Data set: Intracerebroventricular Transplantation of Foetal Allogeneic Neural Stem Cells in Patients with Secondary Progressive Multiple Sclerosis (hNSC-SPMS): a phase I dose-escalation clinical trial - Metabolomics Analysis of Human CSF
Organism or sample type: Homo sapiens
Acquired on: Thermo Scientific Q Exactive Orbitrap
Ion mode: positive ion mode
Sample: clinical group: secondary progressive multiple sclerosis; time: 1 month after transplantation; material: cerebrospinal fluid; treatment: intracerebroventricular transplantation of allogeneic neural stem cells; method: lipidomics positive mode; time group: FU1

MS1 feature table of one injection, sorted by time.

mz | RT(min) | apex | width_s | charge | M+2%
334.9200 | 0.28 | 1.9e5 | 7 | - | -
866.7534 | 0.30 | 3.3e5 | 7 | - | -
349.1834 | 0.30 | 3.2e5 | 10 | - | -
162.0501 | 0.30 | 3.1e5 | 12 | - | -
458.8484 | 0.30 | 3.1e5 | 10 | - | -
231.1203 | 0.30 | 3.1e5 | 10 | - | -
175.0578 | 0.30 | 3.1e5 | 9 | - | -
808.7949 | 0.30 | 3.1e5 | 7 | - | -
318.8608 | 0.30 | 3.0e5 | 10 | - | -
331.0023 | 0.30 | 2.8e5 | 16 | - | -
556.8852 | 0.30 | 2.7e5 | 7 | - | -
400.8896 | 0.30 | 2.7e5 | 12 | - | -
498.9263 | 0.30 | 2.5e5 | 11 | - | -
886.8036 | 0.30 | 2.5e5 | 7 | - | -
946.7595 | 0.30 | 2.4e5 | 6 | - | -
154.0587 | 0.30 | 2.4e5 | 10 | - | -
578.9322 | 0.30 | 2.4e5 | 9 | - | -
247.1152 | 0.30 | 2.4e5 | 10 | - | -
542.8483 | 0.30 | 2.4e5 | 7 | - | -
518.8040 | 0.30 | 2.2e5 | 7 | - | -
540.8513 | 0.30 | 2.2e5 | 10 | - | -
666.7530 | 0.30 | 2.1e5 | 9 | - | -
482.8672 | 0.30 | 2.1e5 | 10 | - | -
504.7442 | 0.30 | 1.9e5 | 7 | - | -
413.0050 | 0.30 | 1.8e5 | 10 | - | -
164.0294 | 0.30 | 1.7e5 | 9 | - | -
484.8642 | 0.30 | 1.6e5 | 9 | - | -
622.8540 | 0.30 | 1.4e5 | 7 | - | -
262.8992 | 0.32 | 3.3e5 | 12 | - | -
912.8453 | 0.32 | 3.3e5 | 10 | - | -
524.7940 | 0.32 | 3.1e5 | 11 | - | -
934.8933 | 0.32 | 2.9e5 | 9 | - | -
552.9161 | 0.32 | 2.7e5 | 11 | - | -
386.8296 | 0.32 | 2.6e5 | 11 | - | -
936.8891 | 0.32 | 2.6e5 | 9 | - | -
606.7965 | 0.32 | 2.5e5 | 10 | - | -
389.0406 | 0.32 | 2.4e5 | 10 | - | -
460.8197 | 0.32 | 2.4e5 | 9 | - | -
690.7981 | 0.32 | 2.3e5 | 10 | - | -
154.0863 | 0.32 | 2.3e5 | 15 | - | -
402.8867 | 0.32 | 2.3e5 | 9 | - | -
273.0433 | 0.32 | 2.2e5 | 10 | - | -
774.8799 | 0.32 | 2.2e5 | 7 | - | -
634.9189 | 0.32 | 2.2e5 | 7 | - | -
152.0221 | 0.32 | 2.1e5 | 7 | - | -
126.0915 | 0.32 | 2.1e5 | 13 | - | -
329.0193 | 0.32 | 2.0e5 | 9 | - | -
510.9455 | 0.32 | 2.0e5 | 9 | - | -
381.0120 | 0.32 | 2.0e5 | 10 | - | -
277.1049 | 0.32 | 1.8e5 | 11 | - | -
404.8578 | 0.32 | 1.7e5 | 9 | - | -
633.1497 | 0.34 | 3.3e5 | 21 | 1 | 36
508.9348 | 0.34 | 3.2e5 | 5 | - | -
561.1289 | 0.34 | 2.9e5 | 22 | - | -
602.9768 | 0.34 | 2.9e5 | 10 | - | -
670.9400 | 0.34 | 2.9e5 | 5 | - | -
195.0877 | 0.34 | 2.8e5 | 19 | - | -
564.8956 | 0.34 | 2.8e5 | 10 | - | -
452.9863 | 0.34 | 2.7e5 | 11 | - | -
772.8014 | 0.34 | 2.7e5 | 7 | - | -
554.9996 | 0.34 | 2.7e5 | 6 | - | -
426.9309 | 0.34 | 2.7e5 | 5 | - | -
487.1093 | 0.34 | 2.6e5 | 19 | - | -
355.0827 | 0.34 | 2.5e5 | 7 | - | -
688.7999 | 0.34 | 2.5e5 | 9 | - | -
646.8966 | 0.34 | 2.3e5 | 9 | - | -
709.0237 | 0.34 | 2.2e5 | 5 | - | -
172.1331 | 0.34 | 1.9e5 | 80 | - | -
500.9918 | 0.36 | 3.3e5 | 6 | - | -
530.8990 | 0.36 | 3.3e5 | 4 | - | -
450.9495 | 0.36 | 3.2e5 | 5 | - | -
368.9463 | 0.36 | 3.2e5 | 11 | - | -
231.6636 | 0.36 | 3.1e5 | 6 | - | -
702.8911 | 0.36 | 3.1e5 | 5 | - | -
582.9949 | 0.36 | 2.9e5 | 6 | - | -
228.0217 | 0.36 | 2.8e5 | 6 | - | -
616.9923 | 0.36 | 2.8e5 | 5 | - | -
395.0277 | 0.36 | 2.7e5 | 6 | - | -
784.8972 | 0.36 | 2.4e5 | 5 | - | -
948.9834 | 0.36 | 2.2e5 | 6 | - | -
322.9703 | 0.36 | 2.0e5 | 5 | - | -
184.9773 | 0.36 | 2.0e5 | 5 | - | -
366.8662 | 0.36 | 1.9e5 | 5 | - | -
887.0450 | 0.36 | 1.4e5 | 6 | - | -
554.9424 | 0.38 | 3.0e5 | 6 | - | -
390.9366 | 0.38 | 2.8e5 | 6 | - | -
418.9887 | 0.38 | 2.8e5 | 6 | - | -
472.9401 | 0.38 | 2.7e5 | 6 | - | -
286.8600 | 0.38 | 2.6e5 | 5 | - | -
222.1465 | 0.38 | 2.3e5 | 6 | - | -
664.9976 | 0.38 | 1.9e5 | 6 | - | -
808.9388 | 0.38 | 1.8e5 | 5 | - | -
310.9047 | 0.38 | 1.5e5 | 4 | - | -
280.9616 | 0.38 | 1.3e5 | 5 | - | -
204.9676 | 0.38 | 1.2e5 | 5 | - | -
441.2243 | 0.40 | 2.0e5 | 9 | - | -
341.0336 | 0.40 | 1.8e5 | 6 | - | -
236.1618 | 0.40 | 1.8e5 | 6 | - | -
423.2137 | 0.40 | 1.5e5 | 7 | - | -
352.9680 | 0.40 | 1.2e5 | 23 | - | -
575.1050 | 0.42 | 2.5e5 | 29 | 1 | -
334.2350 | 0.42 | 1.8e5 | 6 | - | -
399.1775 | 0.42 | 1.5e5 | 10 | - | -
264.1932 | 0.42 | 1.2e5 | 4 | - | -
413.2657 | 0.42 | 1.1e5 | 15 | - | -
286.9963 | 0.42 | 1.1e5 | 33 | - | -
397.1409 | 0.42 | 9.3e4 | 20 | - | -
483.2715 | 0.42 | 7.3e4 | 22 | - | -
412.0935 | 0.42 | 7.1e4 | 15 | - | -
204.9933 | 0.42 | 6.6e4 | 45 | - | -
374.9213 | 0.42 | 6.1e4 | 5 | - | -
501.0862 | 0.44 | 2.6e5 | 13 | 1 | -
298.1778 | 0.44 | 2.0e5 | 5 | - | -
175.1189 | 0.44 | 1.7e5 | 15 | - | -
649.1235 | 0.44 | 1.3e5 | 19 | - | -
350.2301 | 0.44 | 8.4e4 | 9 | - | -
251.1806 | 0.44 | 7.1e4 | 10 | - | -
363.1563 | 0.44 | 5.4e4 | 15 | - | -
262.9816 | 0.47 | 3.3e5 | 47 | - | -
228.1957 | 0.47 | 2.5e5 | 9 | - | -
330.9566 | 0.47 | 9.8e4 | 11 | - | -
147.1127 | 0.47 | 7.3e4 | 15 | - | -
598.9772 | 0.47 | 6.9e4 | 17 | - | -
651.1216 | 0.47 | 6.5e4 | 17 | - | -
331.9544 | 0.47 | 6.2e4 | 13 | - | -
762.9821 | 0.47 | 5.0e4 | 10 | - | -
168.1010 | 0.47 | 4.9e4 | 9 | - | -
289.9805 | 0.47 | 4.5e4 | 27 | - | -
215.0161 | 0.47 | 4.4e4 | 9 | - | -
578.1030 | 0.47 | 4.2e4 | 8 | - | -
456.1674 | 0.49 | 3.2e5 | 4 | - | -
502.3160 | 0.49 | 3.0e5 | 6 | 1 | -
575.0158 | 0.49 | 2.6e5 | 17 | 1 | -
519.1964 | 0.49 | 1.9e5 | 5 | - | -
363.9547 | 0.49 | 1.4e5 | 34 | - | -
397.2009 | 0.49 | 1.4e5 | 5 | - | -
739.0209 | 0.49 | 1.1e5 | 11 | - | -
295.1174 | 0.49 | 1.0e5 | 5 | - | -
135.0804 | 0.49 | 9.1e4 | 5 | - | -
529.2909 | 0.49 | 8.6e4 | 5 | - | -
163.0752 | 0.49 | 7.5e4 | 6 | - | -
288.0300 | 0.49 | 6.8e4 | 10 | - | -
527.9605 | 0.49 | 5.5e4 | 15 | - | -
680.9796 | 0.49 | 5.3e4 | 13 | - | -
754.9983 | 0.49 | 5.2e4 | 10 | - | -
304.0080 | 0.49 | 5.1e4 | 31 | - | -
272.0172 | 0.49 | 4.8e4 | 10 | - | -
461.2724 | 0.51 | 2.3e5 | 6 | - | -
508.9901 | 0.51 | 2.1e5 | 22 | - | -
426.9870 | 0.51 | 2.0e5 | 28 | - | -
657.0183 | 0.51 | 1.6e5 | 15 | 1 | -
590.9927 | 0.51 | 1.4e5 | 18 | - | -
249.0015 | 0.51 | 1.2e5 | 34 | - | -
821.0238 | 0.51 | 8.5e4 | 9 | - | -
672.9956 | 0.51 | 8.0e4 | 14 | - | -
488.2999 | 0.51 | 5.2e4 | 5 | - | -
271.2264 | 0.51 | 4.3e4 | 42 | - | -
222.0050 | 0.53 | 9.5e4 | 46 | - | -
353.0697 | 0.55 | 1.5e5 | 8 | - | -
192.1382 | 0.55 | 6.6e4 | 5 | - | -
241.1408 | 0.57 | 9.4e4 | 8 | - | -
535.0017 | 0.59 | 5.8e4 | 18 | - | -
336.2505 | 0.59 | 4.0e4 | 15 | - | -
617.0048 | 0.59 | 3.8e4 | 15 | - | -
237.1848 | 0.59 | 3.0e4 | 36 | - | -
364.9516 | 0.59 | 2.8e4 | 13 | - | -
355.0279 | 0.61 | 1.7e5 | 8 | - | -
206.0274 | 0.61 | 1.1e5 | 44 | - | -
452.9978 | 0.61 | 8.3e4 | 23 | - | -
281.9518 | 0.61 | 8.0e4 | 46 | - | -
225.1483 | 0.61 | 6.9e4 | 8 | - | -
370.9952 | 0.61 | 5.4e4 | 26 | - | -
457.1983 | 0.61 | 4.4e4 | 13 | - | -
198.9890 | 0.61 | 3.8e4 | 39 | - | -
526.9631 | 0.61 | 3.3e4 | 13 | - | -
357.0247 | 0.61 | 2.9e4 | 5 | - | -
489.0707 | 0.61 | 2.8e4 | 8 | - | -
411.2719 | 0.61 | 2.2e4 | 6 | - | -
435.0551 | 0.64 | 5.6e4 | 6 | - | -
415.1509 | 0.64 | 4.9e4 | 10 | - | -
434.9713 | 0.64 | 4.0e4 | 22 | - | -
154.1199 | 0.64 | 2.7e4 | 10 | - | -
297.2423 | 0.64 | 2.5e4 | 13 | - | -
585.2702 | 0.66 | 1.0e5 | 8 | - | -
286.0368 | 0.66 | 7.9e4 | 6 | - | -
345.0589 | 0.66 | 7.0e4 | 5 | - | -
276.1934 | 0.66 | 6.7e4 | 8 | - | -
327.0076 | 0.66 | 6.5e4 | 5 | - | -
367.0410 | 0.66 | 6.0e4 | 8 | - | -
287.0345 | 0.66 | 5.4e4 | 8 | - | -
350.2090 | 0.66 | 4.8e4 | 8 | - | -
391.0910 | 0.66 | 4.7e4 | 6 | - | -
417.1245 | 0.66 | 3.4e4 | 5 | - | -
310.2363 | 0.66 | 3.3e4 | 17 | - | -
486.9952 | 0.66 | 3.2e4 | 6 | - | -
466.9797 | 0.66 | 2.3e4 | 8 | - | -
345.0465 | 0.68 | 1.3e5 | 6 | 1 | -
279.0299 | 0.68 | 1.2e5 | 8 | - | -
339.0423 | 0.68 | 8.7e4 | 5 | - | -
331.1879 | 0.68 | 8.7e4 | 6 | - | -
301.0117 | 0.68 | 6.2e4 | 6 | - | -
367.0285 | 0.68 | 5.1e4 | 5 | - | -
407.1011 | 0.68 | 4.9e4 | 5 | - | -
361.0240 | 0.68 | 3.9e4 | 5 | - | -
183.0115 | 0.68 | 3.9e4 | 40 | - | -
367.2451 | 0.68 | 3.1e4 | 6 | - | -
221.0868 | 0.68 | 2.6e4 | 5 | - | -
176.9829 | 0.68 | 2.6e4 | 10 | - | -
288.9919 | 0.70 | 1.4e5 | 32 | - | -
362.9568 | 0.70 | 7.6e4 | 41 | - | -
180.9783 | 0.70 | 5.7e4 | 44 | - | -
221.1172 | 0.70 | 3.6e4 | 5 | - | -
444.9595 | 0.70 | 3.3e4 | 26 | - | -
209.1535 | 0.72 | 5.1e4 | 14 | - | -
360.9581 | 0.72 | 4.3e4 | 30 | - | -
227.2003 | 0.72 | 4.2e4 | 40 | - | -
558.1711 | 0.72 | 4.2e4 | 40 | - | -
371.3157 | 0.72 | 3.2e4 | 32 | - | -
369.2618 | 0.72 | 2.9e4 | 8 | - | -
316.2248 | 0.72 | 2.9e4 | 28 | - | -
250.0554 | 0.74 | 1.3e5 | 8 | - | -
253.0161 | 0.74 | 7.0e4 | 6 | - | -
191.0004 | 0.74 | 5.1e4 | 6 | - | -
331.1055 | 0.76 | 3.3e5 | 8 | - | -
285.1173 | 0.76 | 3.0e5 | 8 | - | -
266.0691 | 0.76 | 2.9e5 | 6 | - | -
271.0481 | 0.76 | 2.9e5 | 8 | - | -
282.0504 | 0.76 | 2.8e5 | 6 | - | -
333.1184 | 0.76 | 2.7e5 | 6 | - | -
338.1083 | 0.76 | 2.7e5 | 6 | - | -
265.0895 | 0.76 | 1.9e5 | 8 | - | -
228.0210 | 0.76 | 1.8e5 | 9 | - | -
334.1158 | 0.76 | 1.7e5 | 6 | - | -
286.0992 | 0.76 | 1.7e5 | 6 | - | -
397.0830 | 0.76 | 1.5e5 | 6 | - | -
266.0868 | 0.76 | 1.5e5 | 6 | - | -
249.0573 | 0.76 | 1.5e5 | 8 | - | -
359.1187 | 0.76 | 1.3e5 | 6 | - | -
229.0189 | 0.76 | 1.3e5 | 8 | - | -
137.7191 | 0.76 | 1.3e5 | 6 | - | -
287.0966 | 0.76 | 1.3e5 | 8 | - | -
251.0367 | 0.76 | 1.2e5 | 8 | - | -
375.0300 | 0.76 | 1.2e5 | 5 | - | -
230.0004 | 0.76 | 1.0e5 | 6 | - | -
288.0782 | 0.76 | 1.0e5 | 8 | - | -
252.0348 | 0.76 | 1.0e5 | 9 | - | -
343.0884 | 0.76 | 9.5e4 | 9 | - | -
209.0113 | 0.76 | 9.4e4 | 6 | - | -
419.0776 | 0.76 | 8.8e4 | 5 | - | -
289.0757 | 0.76 | 8.4e4 | 6 | - | -
360.1506 | 0.76 | 8.2e4 | 6 | - | -
268.0888 | 0.76 | 8.1e4 | 10 | - | -
302.0570 | 0.76 | 8.0e4 | 6 | - | -
230.9806 | 0.76 | 8.0e4 | 5 | - | -
208.0314 | 0.76 | 7.8e4 | 8 | - | -
270.0679 | 0.76 | 7.8e4 | 10 | - | -
419.0651 | 0.76 | 7.2e4 | 6 | - | -
308.1163 | 0.76 | 7.1e4 | 6 | - | -
357.1390 | 0.76 | 6.6e4 | 5 | - | -
230.9981 | 0.76 | 6.3e4 | 6 | - | -
271.0652 | 0.76 | 5.8e4 | 6 | - | -
192.9795 | 0.76 | 5.8e4 | 6 | - | -
253.9963 | 0.76 | 5.5e4 | 5 | - | -
209.0287 | 0.76 | 5.0e4 | 5 | - | -
185.1284 | 0.76 | 4.9e4 | 39 | - | -
340.1053 | 0.76 | 3.8e4 | 5 | - | -
292.2269 | 0.76 | 3.7e4 | 28 | - | -
168.1131 | 0.76 | 3.3e4 | 36 | - | -
350.0016 | 0.76 | 2.9e4 | 28 | - | -
569.1922 | 0.76 | 2.9e4 | 24 | - | -
762.1781 | 0.76 | 2.8e4 | 31 | - | -
670.2422 | 0.76 | 2.8e4 | 23 | - | -
195.1379 | 0.76 | 2.3e4 | 8 | - | -
193.1336 | 0.76 | 2.2e4 | 9 | - | -
210.1487 | 0.76 | 2.1e4 | 11 | - | -
446.2533 | 0.78 | 2.7e5 | 8 | 1 | -
397.2008 | 0.78 | 1.9e5 | 8 | 1 | -
846.4410 | 0.78 | 1.5e5 | 4 | 1 | -
295.1174 | 0.78 | 1.4e5 | 6 | - | -
519.1966 | 0.78 | 1.3e5 | 8 | 1 | -
135.0803 | 0.78 | 1.2e5 | 6 | - | -
504.2957 | 0.78 | 1.2e5 | 8 | - | -
206.0774 | 0.78 | 9.2e4 | 57 | - | -
490.2801 | 0.78 | 9.1e4 | 10 | - | -
168.1021 | 0.78 | 8.2e4 | 23 | - | -
516.3318 | 0.78 | 7.4e4 | 8 | - | -
187.1440 | 0.78 | 4.6e4 | 40 | - | -
199.0753 | 0.78 | 4.1e4 | 35 | - | -
153.1022 | 0.78 | 4.1e4 | 41 | - | -
513.0065 | 0.78 | 3.3e4 | 27 | - | -
593.1570 | 0.78 | 3.2e4 | 28 | - | -
448.1171 | 0.78 | 2.7e4 | 36 | - | -
277.2159 | 0.78 | 2.6e4 | 32 | - | -
220.9709 | 0.78 | 2.4e4 | 24 | - | -
488.3001 | 0.80 | 1.1e5 | 8 | - | -
529.2908 | 0.80 | 1.0e5 | 8 | - | -
471.0182 | 0.80 | 4.4e4 | 33 | - | -
204.0901 | 0.80 | 3.9e4 | 39 | - | -
154.1217 | 0.80 | 2.5e4 | 15 | - | -
172.0967 | 0.80 | 2.3e4 | 30 | - | -
455.2532 | 0.83 | 5.6e4 | 5 | - | -
255.1929 | 0.83 | 4.8e4 | 6 | - | -
611.1663 | 0.83 | 3.2e4 | 19 | - | -
367.2453 | 0.83 | 3.1e4 | 21 | - | -
364.9786 | 0.83 | 2.6e4 | 19 | - | -
242.0891 | 0.83 | 2.5e4 | 23 | - | -
183.0978 | 0.85 | 3.9e4 | 37 | - | -
188.1757 | 0.85 | 3.8e4 | 39 | - | -
197.1285 | 0.85 | 3.4e4 | 40 | - | -
241.0258 | 0.85 | 2.8e4 | 23 | - | -
244.1030 | 0.87 | 9.5e4 | 86 | - | -
227.1058 | 0.87 | 9.3e4 | 67 | - | -
179.0763 | 0.87 | 3.2e4 | 35 | - | -
172.1695 | 0.87 | 3.2e4 | 6 | - | -
142.0349 | 0.89 | 1.4e5 | 64 | - | -
183.0614 | 0.89 | 9.2e4 | 65 | - | -
222.0550 | 0.89 | 8.1e4 | 62 | - | -
389.0153 | 0.89 | 5.8e4 | 35 | 1 | -
202.1287 | 0.89 | 4.5e4 | 61 | - | -
249.1848 | 0.89 | 4.5e4 | 5 | - | -
431.0039 | 0.89 | 4.0e4 | 32 | - | -
145.1335 | 0.89 | 2.7e4 | 16 | - | -
381.1668 | 0.89 | 2.1e4 | 13 | - | -
206.9889 | 0.89 | 2.1e4 | 14 | - | -
427.0677 | 0.89 | 1.9e4 | 8 | - | -
167.0484 | 0.91 | 1.2e5 | 61 | - | -
431.3155 | 0.91 | 9.6e4 | 6 | - | -
353.0695 | 0.91 | 7.5e4 | 10 | - | -
335.1253 | 0.91 | 4.8e4 | 44 | - | -
404.9930 | 0.91 | 4.0e4 | 36 | - | -
202.0560 | 0.91 | 3.1e4 | 36 | - | -
297.2424 | 0.91 | 2.7e4 | 17 | - | -
397.1412 | 0.91 | 2.5e4 | 14 | - | -
182.0662 | 0.91 | 2.3e4 | 14 | - | -
363.1563 | 0.91 | 2.2e4 | 21 | - | -
216.1595 | 0.91 | 1.6e4 | 8 | - | -
158.0125 | 0.93 | 8.0e4 | 67 | - | -
399.1774 | 0.93 | 2.9e4 | 18 | - | -
160.0454 | 0.93 | 2.8e4 | 35 | - | -
583.2073 | 0.93 | 2.2e4 | 16 | - | -
505.1985 | 0.93 | 2.1e4 | 9 | - | -
207.1492 | 0.93 | 2.0e4 | 12 | - | -
200.2010 | 0.96 | 5.2e4 | 7 | - | -
199.0390 | 0.96 | 4.2e4 | 39 | - | -
325.2011 | 0.96 | 2.8e4 | 5 | - | -
186.1125 | 0.96 | 2.4e4 | 16 | - | -
318.2402 | 0.98 | 8.1e4 | 36 | - | -
486.0948 | 0.98 | 8.0e4 | 7 | - | -
354.3112 | 0.98 | 3.9e4 | 10 | - | -
182.0317 | 0.98 | 2.9e4 | 19 | - | -
241.0493 | 0.98 | 2.7e4 | 26 | - | -
348.0389 | 0.98 | 1.9e4 | 12 | - | -
143.0357 | 0.98 | 1.6e4 | 9 | - | -
301.1409 | 1.00 | 1.7e5 | 8 | - | -
209.0809 | 1.00 | 4.8e4 | 16 | - | -
427.0887 | 1.00 | 3.1e4 | 10 | - | -
183.1129 | 1.00 | 2.6e4 | 19 | - | -
334.2141 | 1.00 | 2.2e4 | 7 | - | -
471.2141 | 1.00 | 2.0e4 | 16 | - | -
221.0870 | 1.02 | 3.3e4 | 23 | - | -
154.1229 | 1.02 | 2.3e4 | 17 | - | -
210.1489 | 1.02 | 2.0e4 | 10 | - | -
413.0728 | 1.04 | 3.1e5 | 8 | 1 | 18
429.0469 | 1.04 | 9.2e4 | 8 | - | -
349.0005 | 1.04 | 5.6e4 | 31 | - | -
242.1236 | 1.04 | 2.3e4 | 17 | - | -
367.0701 | 1.06 | 4.5e4 | 36 | - | -
237.0792 | 1.06 | 3.1e4 | 8 | - | -
487.2800 | 1.06 | 2.5e4 | 7 | - | -
186.0856 | 1.06 | 2.2e4 | 26 | - | -
743.2393 | 1.06 | 2.1e4 | 13 | - | -
240.9756 | 1.06 | 1.8e4 | 14 | - | -
212.1282 | 1.06 | 1.8e4 | 16 | - | -
487.0919 | 1.09 | 1.8e5 | 8 | 1 | 24
503.0656 | 1.09 | 1.0e5 | 6 | - | -
297.2035 | 1.09 | 8.9e4 | 5 | - | -
331.1879 | 1.09 | 6.9e4 | 8 | - | -
385.1192 | 1.09 | 5.9e4 | 8 | - | -
269.2109 | 1.09 | 5.4e4 | 64 | - | -
448.0995 | 1.09 | 4.5e4 | 8 | - | -
200.0229 | 1.09 | 3.1e4 | 32 | - | -
157.0971 | 1.09 | 3.0e4 | 39 | - | -
192.1132 | 1.09 | 2.5e4 | 39 | - | -
144.0325 | 1.09 | 2.0e4 | 16 | - | -
175.9852 | 1.09 | 2.0e4 | 17 | - | -
211.1692 | 1.09 | 1.9e4 | 9 | - | -
241.0358 | 1.11 | 6.9e4 | 64 | - | -
465.1097 | 1.11 | 5.7e4 | 6 | - | -
221.1173 | 1.11 | 4.9e4 | 10 | - | -
431.0860 | 1.11 | 4.0e4 | 9 | - | -
265.1681 | 1.11 | 3.1e4 | 21 | - | -
406.2924 | 1.11 | 2.5e4 | 10 | - | -
284.2949 | 1.11 | 2.2e4 | 14 | - | -
279.1480 | 1.11 | 2.2e4 | 14 | - | -
146.1539 | 1.11 | 2.1e4 | 14 | - | -
201.0023 | 1.11 | 1.9e4 | 14 | - | -
294.2425 | 1.13 | 5.4e4 | 22 | - | -
322.9897 | 1.13 | 2.9e4 | 22 | - | -
467.2620 | 1.13 | 2.8e4 | 10 | - | -
377.1959 | 1.13 | 2.6e4 | 19 | - | -
